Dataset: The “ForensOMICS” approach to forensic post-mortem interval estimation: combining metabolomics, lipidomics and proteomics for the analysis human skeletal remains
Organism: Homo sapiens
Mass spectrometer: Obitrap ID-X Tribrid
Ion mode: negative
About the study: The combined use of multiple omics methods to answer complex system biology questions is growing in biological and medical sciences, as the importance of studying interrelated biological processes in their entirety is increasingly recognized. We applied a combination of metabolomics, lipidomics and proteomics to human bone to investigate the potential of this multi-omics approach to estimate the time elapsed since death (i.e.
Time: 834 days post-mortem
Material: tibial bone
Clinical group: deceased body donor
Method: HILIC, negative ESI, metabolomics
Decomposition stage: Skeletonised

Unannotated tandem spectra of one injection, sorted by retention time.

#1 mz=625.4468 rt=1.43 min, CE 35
Vs (over 60%): 293.174; 236.104; 221.153 | S (25 to 60%): 447.157 | M (5 to 25%): 550.794; 549.788; 406.025; 355.270; 354.826; 354.313; 173.106

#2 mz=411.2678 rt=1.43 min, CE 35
Vs (over 60%): 371.402; 293.819; 243.200; 138.081; 110.920

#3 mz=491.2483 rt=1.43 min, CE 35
Vs (over 60%): 158.975; 100.933 | S (25 to 60%): 115.920 | M (5 to 25%): 392.251; 280.232; 249.754 | W (up to 5%): 331.266; 276.021; 239.135; 149.832; 110.947; 98.940; 76.902

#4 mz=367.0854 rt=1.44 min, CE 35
Vs (over 60%): 367.086; 323.096 | S (25 to 60%): 331.221; 223.079; 118.873

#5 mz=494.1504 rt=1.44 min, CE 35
Vs (over 60%): 448.145; 358.096 | S (25 to 60%): 316.048; 145.146; 103.974; 86.030

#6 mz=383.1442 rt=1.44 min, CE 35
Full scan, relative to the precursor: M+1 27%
Vs (over 60%): 84.009 | S (25 to 60%): 266.326; 254.886; 221.152; 133.868; 69.968; 62.934

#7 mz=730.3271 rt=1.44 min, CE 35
Vs (over 60%): 684.435; 594.384 | S (25 to 60%): 552.336; 549.783; 489.573; 462.285; 460.778; 322.356; 265.124; 175.947; 158.975; 115.921; 110.009 | M (5 to 25%): 238.046; 235.878; 171.813; 100.934

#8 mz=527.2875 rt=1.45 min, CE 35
Vs (over 60%): 391.232 | S (25 to 60%): 481.282; 322.903; 254.916; 186.928 | M (5 to 25%): 427.257; 390.889; 378.967; 366.385; 340.955; 297.362; 296.807; 292.157; 259.012; 175.027; 163.832; 98.973; 97.912

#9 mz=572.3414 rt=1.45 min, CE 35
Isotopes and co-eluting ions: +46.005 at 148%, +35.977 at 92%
Vs (over 60%): 526.335; 480.295 | S (25 to 60%): 528.679; 508.322; 501.271; 473.087; 427.044; 375.062; 310.749; 308.975

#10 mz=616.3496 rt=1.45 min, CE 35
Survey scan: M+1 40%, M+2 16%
Vs (over 60%): 571.347; 481.297 | S (25 to 60%): 480.295 | M (5 to 25%): 578.855; 483.216; 463.287; 386.095; 376.240; 375.238; 295.734; 241.278; 181.928; 131.007; 91.001

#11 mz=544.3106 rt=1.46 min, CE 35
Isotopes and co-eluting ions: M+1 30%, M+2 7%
Vs (over 60%): 499.308; 481.298 | M (5 to 25%): 470.010; 392.231; 376.239; 236.241; 184.043; 153.079

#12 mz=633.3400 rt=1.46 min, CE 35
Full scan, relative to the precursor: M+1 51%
Vs (over 60%): 173.410; 173.401 | S (25 to 60%): 499.800; 301.237; 127.485; 110.693 | M (5 to 25%): 526.057; 274.471; 164.346; 164.302; 157.375; 97.268

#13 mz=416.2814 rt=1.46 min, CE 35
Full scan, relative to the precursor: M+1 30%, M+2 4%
Vs (over 60%): 84.008 | S (25 to 60%): 275.022; 204.810; 122.883 | M (5 to 25%): 413.313; 79.894

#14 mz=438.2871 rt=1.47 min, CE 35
Vs (over 60%): 426.856; 353.297; 341.136; 164.124; 150.964

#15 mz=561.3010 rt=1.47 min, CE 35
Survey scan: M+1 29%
Vs (over 60%): 387.981; 149.100; 109.877; 106.015

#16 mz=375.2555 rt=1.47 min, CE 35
Vs (over 60%): 102.956 | S (25 to 60%): 370.094; 279.847; 89.868; 87.023

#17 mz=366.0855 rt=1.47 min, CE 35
Vs (over 60%): 366.086; 322.096 | S (25 to 60%): 361.864; 343.318; 310.819; 307.377; 242.804; 222.080; 173.088; 98.858; 93.094; 67.904

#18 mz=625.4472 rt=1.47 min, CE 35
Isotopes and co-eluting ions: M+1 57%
Vs (over 60%): 315.060; 293.174; 236.104; 221.154 | S (25 to 60%): 579.254; 447.158; 383.232; 188.864; 188.005; 123.155 | M (5 to 25%): 116.067; 106.135

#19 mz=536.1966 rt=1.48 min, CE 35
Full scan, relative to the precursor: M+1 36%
Vs (over 60%): 490.191; 358.095 | S (25 to 60%): 225.999 | M (5 to 25%): 316.257; 137.126; 136.040; 100.933; 95.893

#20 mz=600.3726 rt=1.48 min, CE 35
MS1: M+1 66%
Vs (over 60%): 554.368; 122.868 | S (25 to 60%): 586.438; 487.522; 386.719; 366.663; 279.911; 233.923; 211.755; 145.141

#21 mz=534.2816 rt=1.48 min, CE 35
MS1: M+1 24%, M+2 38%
Vs (over 60%): 373.363; 202.788; 163.810; 132.904; 98.888; 85.878

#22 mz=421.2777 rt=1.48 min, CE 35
Vs (over 60%): 89.024 | S (25 to 60%): 357.281 | M (5 to 25%): 414.757; 375.272; 289.151

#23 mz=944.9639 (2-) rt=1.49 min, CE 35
Vs (over 60%): 173.404 | S (25 to 60%): 944.964 | M (5 to 25%): 879.350; 786.299; 779.745; 227.460; 188.351; 188.338; 183.469; 181.618; 153.314

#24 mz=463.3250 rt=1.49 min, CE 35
Vs (over 60%): 431.970; 356.146; 198.173; 111.152

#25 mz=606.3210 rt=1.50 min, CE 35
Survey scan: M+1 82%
Vs (over 60%): 595.690; 257.004; 219.112; 213.079; 212.058; 211.792; 124.999

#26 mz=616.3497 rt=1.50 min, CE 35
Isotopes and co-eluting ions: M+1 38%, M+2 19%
Vs (over 60%): 571.347; 481.297 | M (5 to 25%): 555.316; 545.845; 480.295; 463.288; 376.239; 247.150; 209.978; 195.209; 122.963; 122.893; 122.071; 84.062

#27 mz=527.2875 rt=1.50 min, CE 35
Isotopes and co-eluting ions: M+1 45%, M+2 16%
Vs (over 60%): 391.232 | S (25 to 60%): 481.282 | M (5 to 25%): 516.703; 234.975; 232.935; 167.915; 98.000

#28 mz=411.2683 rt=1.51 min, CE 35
Vs (over 60%): 173.404 | M (5 to 25%): 368.886; 316.529; 198.535; 162.466; 127.626; 123.206; 115.889; 112.519; 105.343; 95.390; 70.268

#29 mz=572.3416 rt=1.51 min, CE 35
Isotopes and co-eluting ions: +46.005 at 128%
Vs (over 60%): 526.338; 480.295 | S (25 to 60%): 558.356; 435.795; 220.937; 214.751; 213.779; 196.144; 181.044; 174.848; 114.997; 73.981

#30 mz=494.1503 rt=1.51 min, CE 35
Vs (over 60%): 448.144 | S (25 to 60%): 457.117; 452.416; 392.945; 286.149; 259.203; 225.999; 200.815; 178.052; 147.938; 134.078; 117.898

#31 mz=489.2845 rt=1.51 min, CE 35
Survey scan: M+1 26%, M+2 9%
Vs (over 60%): 112.985 | S (25 to 60%): 68.995

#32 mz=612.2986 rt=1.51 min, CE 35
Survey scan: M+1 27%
Vs (over 60%): 112.985 | M (5 to 25%): 558.277; 192.056; 187.132 | W (up to 5%): 143.095

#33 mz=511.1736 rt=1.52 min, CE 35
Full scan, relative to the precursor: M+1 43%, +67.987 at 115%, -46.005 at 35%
Vs (over 60%): 333.072 | S (25 to 60%): 465.168; 439.430; 404.892; 228.014; 87.895 | M (5 to 25%): 225.038; 207.904; 145.863; 130.957; 122.844

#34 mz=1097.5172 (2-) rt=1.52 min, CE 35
Vs (over 60%): 173.407 | M (5 to 25%): 1754.703; 1224.612; 938.785; 819.040; 732.636; 686.428; 628.353; 508.671; 465.931; 453.289; 399.164; 352.826; 212.507; 202.695; 173.398; 157.784

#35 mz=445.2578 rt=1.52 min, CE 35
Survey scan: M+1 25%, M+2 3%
Vs (over 60%): 112.985 | S (25 to 60%): 68.995

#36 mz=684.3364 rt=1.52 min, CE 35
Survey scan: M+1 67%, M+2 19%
Vs (over 60%): 112.985 | M (5 to 25%): 652.654; 630.304; 614.586; 573.006; 519.267; 497.084; 436.123; 436.043; 321.104; 140.047; 139.990; 122.844

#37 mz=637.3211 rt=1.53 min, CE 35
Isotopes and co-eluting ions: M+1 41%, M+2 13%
Vs (over 60%): 112.985 | M (5 to 25%): 536.545; 479.317; 477.582; 471.391; 318.231; 317.790; 283.876; 138.115; 88.081

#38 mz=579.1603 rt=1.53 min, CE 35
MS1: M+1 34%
Vs (over 60%): 112.985 | M (5 to 25%): 256.025; 254.126; 250.965; 192.855; 192.094; 129.912; 93.956

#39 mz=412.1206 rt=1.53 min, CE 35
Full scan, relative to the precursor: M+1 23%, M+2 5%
Vs (over 60%): 112.985 | S (25 to 60%): 68.995

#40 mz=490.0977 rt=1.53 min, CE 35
Vs (over 60%): 112.985 | S (25 to 60%): 68.995 | M (5 to 25%): 113.988 | W (up to 5%): 460.336; 277.951; 246.919; 137.820; 99.055; 76.011

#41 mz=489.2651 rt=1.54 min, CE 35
Vs (over 60%): 112.985 | S (25 to 60%): 68.995

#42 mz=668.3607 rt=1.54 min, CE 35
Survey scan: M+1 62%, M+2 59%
Vs (over 60%): 112.985 | S (25 to 60%): 610.073; 232.217; 111.083; 79.972 | M (5 to 25%): 447.414; 231.886; 138.095

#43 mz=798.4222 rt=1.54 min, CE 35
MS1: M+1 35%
Vs (over 60%): 410.998; 306.112; 112.985 | S (25 to 60%): 606.328; 533.076; 410.204; 396.782; 207.098; 179.966; 165.942; 126.136; 101.995; 99.075

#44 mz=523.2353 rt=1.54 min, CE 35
Vs (over 60%): 112.985 | S (25 to 60%): 464.066; 257.977 | M (5 to 25%): 414.097; 341.842; 212.864; 171.011; 123.124; 101.138; 76.949

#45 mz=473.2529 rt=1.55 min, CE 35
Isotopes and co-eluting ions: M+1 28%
Vs (over 60%): 112.985 | S (25 to 60%): 68.995

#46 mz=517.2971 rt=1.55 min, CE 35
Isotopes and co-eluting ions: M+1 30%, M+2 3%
Vs (over 60%): 112.985 | M (5 to 25%): 113.988 | W (up to 5%): 379.979; 350.825; 270.989; 122.875; 95.916

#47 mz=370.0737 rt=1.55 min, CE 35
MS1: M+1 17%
Vs (over 60%): 112.985 | S (25 to 60%): 68.995

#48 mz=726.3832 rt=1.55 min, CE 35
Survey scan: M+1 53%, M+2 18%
Vs (over 60%): 112.986 | M (5 to 25%): 474.187; 413.314; 266.238; 202.974

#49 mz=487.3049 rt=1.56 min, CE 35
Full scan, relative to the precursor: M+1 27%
Vs (over 60%): 112.985 | S (25 to 60%): 68.995 | M (5 to 25%): 225.273; 224.855 | W (up to 5%): 223.188

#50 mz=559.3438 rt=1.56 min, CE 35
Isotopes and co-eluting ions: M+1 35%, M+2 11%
Vs (over 60%): 112.985 | M (5 to 25%): 113.988

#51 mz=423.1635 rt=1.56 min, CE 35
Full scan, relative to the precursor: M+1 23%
Vs (over 60%): 293.101 | S (25 to 60%): 423.164; 251.092; 112.985 | M (5 to 25%): 204.216; 190.998; 121.029; 68.995

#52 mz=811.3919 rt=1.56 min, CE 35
Vs (over 60%): 789.384; 508.229; 460.802; 403.351; 370.122; 337.717; 163.190 | S (25 to 60%): 132.174; 116.856; 110.019; 106.937; 99.083

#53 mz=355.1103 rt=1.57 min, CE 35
Vs (over 60%): 112.985 | S (25 to 60%): 68.995 | M (5 to 25%): 337.374; 136.984 | W (up to 5%): 223.842; 122.855; 120.036

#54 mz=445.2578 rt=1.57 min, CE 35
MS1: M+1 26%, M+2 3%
Vs (over 60%): 112.985 | S (25 to 60%): 68.995

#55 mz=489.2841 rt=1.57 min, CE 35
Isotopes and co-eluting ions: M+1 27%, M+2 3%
Vs (over 60%): 112.985 | S (25 to 60%): 68.995 | W (up to 5%): 430.104

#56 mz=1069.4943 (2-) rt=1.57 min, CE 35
Vs (over 60%): 173.409 | S (25 to 60%): 1069.497; 173.399 | M (5 to 25%): 1920.337; 1220.386; 1085.179; 1046.500; 1023.486; 902.054; 544.186; 467.386; 305.665; 225.364; 213.759; 210.729; 204.432; 198.291; 181.295; 180.439; 172.242; 160.696

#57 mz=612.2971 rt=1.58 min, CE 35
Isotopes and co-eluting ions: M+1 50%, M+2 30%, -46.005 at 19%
Vs (over 60%): 112.985 | M (5 to 25%): 568.308; 498.292; 496.175; 116.061; 97.035 | W (up to 5%): 210.991

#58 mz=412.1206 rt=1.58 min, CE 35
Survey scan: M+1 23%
Vs (over 60%): 112.985 | S (25 to 60%): 68.995

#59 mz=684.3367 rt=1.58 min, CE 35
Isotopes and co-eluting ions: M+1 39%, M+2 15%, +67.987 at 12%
Vs (over 60%): 112.985 | M (5 to 25%): 574.114; 507.872; 409.861; 382.320; 355.803; 307.959; 172.017; 167.878; 164.113

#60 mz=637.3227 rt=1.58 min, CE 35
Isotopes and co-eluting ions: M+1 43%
Vs (over 60%): 112.985 | M (5 to 25%): 604.280; 523.288; 499.540; 437.527; 409.202; 295.876; 241.751; 117.985; 79.994

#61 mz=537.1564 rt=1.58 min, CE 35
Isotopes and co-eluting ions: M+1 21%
Vs (over 60%): 112.985 | M (5 to 25%): 423.164; 311.979; 293.102; 210.070; 170.863 | W (up to 5%): 251.091; 249.232; 132.943

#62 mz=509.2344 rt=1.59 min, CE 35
Vs (over 60%): 509.233 | S (25 to 60%): 112.985 | M (5 to 25%): 443.319; 387.162; 347.381; 309.047; 216.944; 215.927; 145.176; 134.157; 108.871

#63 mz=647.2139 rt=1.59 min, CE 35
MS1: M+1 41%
Vs (over 60%): 112.985 | M (5 to 25%): 601.782; 163.012; 137.974; 117.020; 102.035
